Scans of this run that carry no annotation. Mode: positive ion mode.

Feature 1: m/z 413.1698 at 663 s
128.063 49
171.003 60
183.059 66
197.150 49
227.063 59
229.197 55
236.912 73
248.139 64
268.120 51
282.277 52
301.136 100
326.911 49
343.228 52
353.239 59
370.089 49
371.166 52
371.230 52
410.375 71
410.431 49
411.235 53

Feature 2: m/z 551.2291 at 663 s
110.036 44
130.162 51
148.088 47
150.124 35
166.159 42
216.157 39
224.131 35
226.954 59
236.147 35
250.152 42
255.169 37
255.289 47
256.145 38
276.149 40
283.270 39
326.307 37
371.138 46
380.136 38
450.437 43
481.259 81
481.368 56
484.265 40
491.345 42
508.541 100
509.554 49
535.508 38
548.589 54
549.355 65

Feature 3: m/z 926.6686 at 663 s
173.086 7
225.100 7
226.952 11
237.108 10
245.226 8
265.957 9
285.001 7
293.168 7
309.138 7
311.928 7
313.222 7
351.155 7
362.935 7
494.563 100
495.568 61
496.574 10
497.335 8
505.318 7
508.577 11
509.254 7
549.346 7
679.434 8
718.514 8
790.512 8
922.012 13
922.637 15
923.015 11
923.620 8

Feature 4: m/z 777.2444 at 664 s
167.076 3
188.164 3
221.120 3
226.951 8
244.946 3
267.839 4
362.929 4
381.254 3
405.275 4
429.310 4
430.907 5
451.194 5
494.568 3
507.261 7
563.337 6
619.394 3
683.420 7
684.422 6
697.331 6
697.434 100
698.436 37
699.441 8
706.619 3
715.599 3
773.489 7
774.504 3
775.473 5
775.529 8

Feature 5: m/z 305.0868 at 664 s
116.110 100
120.091 79
150.034 64
235.099 59
236.983 85
238.950 69
243.171 66
288.269 57
303.101 95
303.136 80
303.168 61
303.224 79

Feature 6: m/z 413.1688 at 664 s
123.121 58
149.022 59
163.151 62
184.891 55
187.057 54
238.907 64
243.944 70
276.734 70
299.264 55
301.142 100
303.149 54
311.307 67
327.843 66
335.264 50
343.133 51
353.291 71
354.335 50
367.227 72
368.395 51
371.157 84
371.253 63
373.196 49
382.066 59
411.254 96
411.356 47

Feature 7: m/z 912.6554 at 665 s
135.111 7
221.170 7
243.941 8
264.916 9
279.030 7
307.939 7
311.156 7
337.208 8
430.917 8
449.200 7
451.928 7
455.305 8
481.367 14
482.366 7
493.734 7
494.401 7
494.566 100
495.568 70
503.397 8
522.596 39
523.601 19
524.597 7
592.815 9
751.931 9
853.641 8
856.708 8
909.654 9
910.492 7

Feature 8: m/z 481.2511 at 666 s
98.989 8
158.965 9
179.131 9
184.886 9
208.867 8
227.138 16
232.978 8
250.190 10
278.105 14
338.690 8
345.022 8
397.168 8
397.303 19
410.967 8
413.264 10
414.271 8
416.269 8
425.117 8
441.298 100
442.300 31
459.305 9
474.306 8
476.206 8
478.301 8
478.525 8
479.196 8
479.226 8
479.377 10

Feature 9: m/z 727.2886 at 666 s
119.088 14
127.038 21
141.163 14
159.080 17
181.123 16
202.088 18
237.142 14
291.204 18
320.226 16
329.254 14
361.291 14
432.278 14
459.797 14
486.417 16
487.884 15
504.926 16
524.805 14
524.841 15
669.461 14
681.628 17
685.435 100
686.449 29
687.444 15
711.633 18
723.497 33
724.507 23
724.934 16
725.484 29

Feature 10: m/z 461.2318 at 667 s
149.026 23
175.095 28
203.107 25
213.089 27
215.087 24
223.113 23
226.949 57
233.109 25
234.097 23
241.081 24
252.107 26
257.150 23
265.124 24
275.164 33
279.143 24
280.145 44
281.150 25
282.160 31
295.170 26
300.126 23
377.243 24
389.284 27
403.264 27
418.281 100
419.287 30
458.346 65
459.373 29
459.418 38

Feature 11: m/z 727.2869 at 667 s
173.100 43
226.949 45
235.136 44
265.980 66
273.154 40
275.059 42
285.072 45
289.182 39
303.188 42
306.175 41
309.145 41
320.246 60
320.871 45
327.195 46
385.247 45
387.246 43
425.323 54
435.212 44
592.811 49
623.225 60
685.432 89
686.017 42
686.432 100
699.498 45
723.450 47
723.528 45
724.534 48
725.515 49

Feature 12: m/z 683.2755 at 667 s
119.053 86
131.093 64
133.094 65
150.134 68
189.016 58
193.126 56
198.096 59
218.127 60
226.949 100
249.118 76
258.153 59
263.161 72
297.230 65
318.181 77
321.233 58
330.168 59
389.224 68
389.265 65
413.056 58
522.592 65
544.655 67
601.426 59
613.339 64
664.497 64
665.441 59
680.950 63
681.457 92
681.708 81

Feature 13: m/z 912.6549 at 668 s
115.062 6
146.107 5
153.040 8
158.964 8
179.853 7
223.066 6
226.954 10
233.157 4
267.052 4
268.968 5
300.181 4
304.308 4
361.159 5
381.126 5
388.849 5
415.275 5
430.909 4
480.543 6
494.567 100
495.184 5
495.566 41
496.573 21
522.592 27
523.598 7
637.398 6
819.195 6
909.518 6
909.587 7

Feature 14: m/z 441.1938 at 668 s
185.116 2
226.949 7
242.281 4
284.296 4
286.309 2
302.180 2
303.233 2
317.251 2
336.314 2
341.255 3
371.158 3
397.313 4
403.298 3
406.221 2
421.294 2
436.207 2
437.234 10
438.237 16
438.503 100
439.190 4
439.242 5
439.348 3
439.506 48

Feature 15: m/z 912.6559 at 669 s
158.961 4
226.953 7
227.198 4
230.987 4
231.162 4
319.218 4
347.217 4
355.164 4
359.229 4
375.938 4
400.980 4
424.211 4
446.362 5
474.991 4
493.803 4
494.565 100
495.194 5
495.568 38
496.568 21
498.925 4
522.593 19
523.595 12
524.609 5
669.461 5
708.866 4
908.747 4
909.658 5
909.759 5

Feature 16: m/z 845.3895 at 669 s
95.089 31
129.993 34
189.096 32
226.955 45
267.179 36
304.224 34
304.975 37
311.107 32
316.108 38
348.197 37
362.929 51
371.200 32
413.268 100
418.346 34
419.328 32
427.311 38
429.337 59
430.910 63
441.296 39
455.310 48
456.921 35
486.356 35
499.210 35
575.426 32
707.468 34
841.581 43
842.724 37
843.518 59

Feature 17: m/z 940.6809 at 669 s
131.087 7
164.035 7
167.071 9
226.953 24
229.121 9
262.113 7
265.960 7
312.305 7
325.072 8
362.923 8
401.933 7
420.344 7
438.507 7
488.808 7
494.567 16
496.311 8
496.564 9
497.344 7
508.579 12
522.596 100
523.601 43
524.605 20
586.375 7
596.392 9
602.423 9
648.569 8
809.886 7
873.570 7

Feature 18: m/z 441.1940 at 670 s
95.089 2
127.113 2
166.085 3
210.111 3
226.955 3
249.221 3
250.074 2
259.135 2
263.180 2
313.844 3
315.156 3
329.182 2
336.267 2
364.225 2
371.165 4
376.957 2
392.018 2
396.375 2
399.251 3
403.306 2
406.217 2
438.238 18
438.406 3
438.505 100
439.241 8
439.281 3
439.357 6
439.509 43

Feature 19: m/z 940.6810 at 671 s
207.102 9
226.950 20
228.228 9
257.935 9
261.150 8
306.896 9
315.114 9
374.200 13
387.257 13
395.354 10
405.043 9
425.175 9
494.565 72
495.561 29
500.602 12
505.377 13
508.579 9
522.598 100
523.601 76
536.964 9
567.325 9
571.352 8
647.312 9
665.335 17
672.419 12
771.492 12
786.433 8
937.634 8

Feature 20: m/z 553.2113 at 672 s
124.090 4
171.064 4
195.130 4
209.019 11
223.043 4
226.257 4
253.048 4
258.169 4
270.320 3
277.112 5
283.056 4
291.257 4
441.214 10
442.226 7
495.273 6
497.279 100
497.546 4
498.279 30
499.283 11
508.547 11
509.552 12
510.562 5
516.777 4
550.345 7
550.629 19
551.260 4
551.355 35
551.632 7

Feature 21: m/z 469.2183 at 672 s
129.987 35
157.089 39
172.140 46
174.117 37
175.011 38
197.979 37
204.087 43
225.139 47
226.950 56
265.963 81
283.180 41
286.037 42
329.175 52
331.185 39
331.308 37
379.198 38
383.168 47
395.180 35
398.943 49
403.087 42
418.416 42
452.331 38
466.316 40
466.376 98
466.538 87
466.809 44
467.352 100
467.543 87

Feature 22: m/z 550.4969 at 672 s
130.159 6
131.084 8
166.100 7
170.092 7
226.257 8
251.045 12
254.140 7
254.284 12
265.960 6
282.314 9
298.305 7
301.302 6
385.151 8
441.213 9
469.327 6
475.298 17
481.262 21
482.262 12
485.360 10
497.278 100
498.282 19
505.346 6
507.425 7
508.540 20
508.583 8
509.543 12
547.588 10
548.600 15

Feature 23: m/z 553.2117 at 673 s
200.949 9
209.115 9
210.117 10
220.177 10
235.133 15
239.187 9
240.044 10
252.272 11
254.286 22
273.145 9
291.189 10
293.155 9
352.895 9
407.353 10
417.756 10
442.233 17
456.364 9
469.364 14
482.261 14
485.391 9
492.523 10
497.277 100
498.280 23
507.527 9
508.544 23
550.620 60
551.354 96
551.632 46

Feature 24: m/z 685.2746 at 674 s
107.090 7
133.086 7
163.112 7
185.114 7
194.131 7
226.956 7
227.138 6
249.143 7
261.148 7
263.158 10
278.994 7
319.220 10
323.273 7
346.243 9
365.171 8
387.297 9
407.201 7
416.241 7
442.302 7
458.287 7
469.321 12
471.269 7
637.489 8
681.400 8
681.486 11
681.953 7
683.430 100
683.578 9

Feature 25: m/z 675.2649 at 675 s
167.069 56
181.129 47
195.094 45
226.959 81
279.135 54
280.265 50
316.200 48
319.222 63
333.184 45
377.232 45
401.931 100
417.297 54
430.916 48
469.923 54
472.918 52
473.336 50
539.342 52
542.424 51
641.383 47
642.437 55
643.396 48
672.370 69
672.420 48
672.576 95
672.751 56
672.802 48
673.339 54
673.461 56

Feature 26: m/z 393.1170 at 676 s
129.049 13
135.098 15
148.111 23
149.024 100
150.026 15
158.968 19
162.127 13
167.033 25
183.178 15
189.097 16
207.121 13
226.951 80
231.275 12
243.197 17
263.136 12
294.319 18
322.252 13
323.246 13
325.236 16
327.204 12
352.060 14
353.166 12
373.217 18
377.311 15
390.257 23
391.158 12
391.205 17
391.312 17

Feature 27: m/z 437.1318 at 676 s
113.132 53
133.120 51
145.089 47
149.028 48
171.062 45
172.116 51
176.092 55
191.174 49
231.060 47
242.291 61
252.875 48
261.171 42
271.219 57
317.898 42
320.868 100
362.345 42
372.172 53
434.284 66
435.235 45
435.290 55
435.358 82

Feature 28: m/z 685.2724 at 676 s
129.996 6
143.085 6
158.970 8
160.122 8
161.138 7
171.080 6
175.966 8
189.124 7
213.105 7
247.122 7
254.138 6
257.097 10
260.072 6
264.164 6
271.081 9
286.156 6
288.156 7
291.194 6
295.183 9
331.230 8
354.336 9
391.252 7
437.350 8
498.883 7
519.297 8
639.392 7
642.914 6
683.435 100

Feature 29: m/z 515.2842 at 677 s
193.121 85
194.124 11
226.957 4
237.112 100
238.113 17
377.189 2
471.417 3
513.390 2

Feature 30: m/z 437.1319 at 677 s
97.102 43
111.118 40
137.066 64
145.104 50
149.025 100
165.010 41
189.170 65
214.254 43
216.922 44
237.070 47
239.179 45
250.004 42
276.084 39
285.221 40
289.221 40
291.211 43
300.962 53
320.896 56
359.348 49
371.164 85
374.275 40
391.295 39
398.257 44
399.183 41
434.289 58
435.213 47
435.288 40
435.334 86

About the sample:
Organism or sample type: Cyanobacteria
MS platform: maXis
Preparation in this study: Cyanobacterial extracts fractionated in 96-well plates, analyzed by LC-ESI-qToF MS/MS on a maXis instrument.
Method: LC-ESI-qToF MS/MS, maXis
Data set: Cyanobacteria
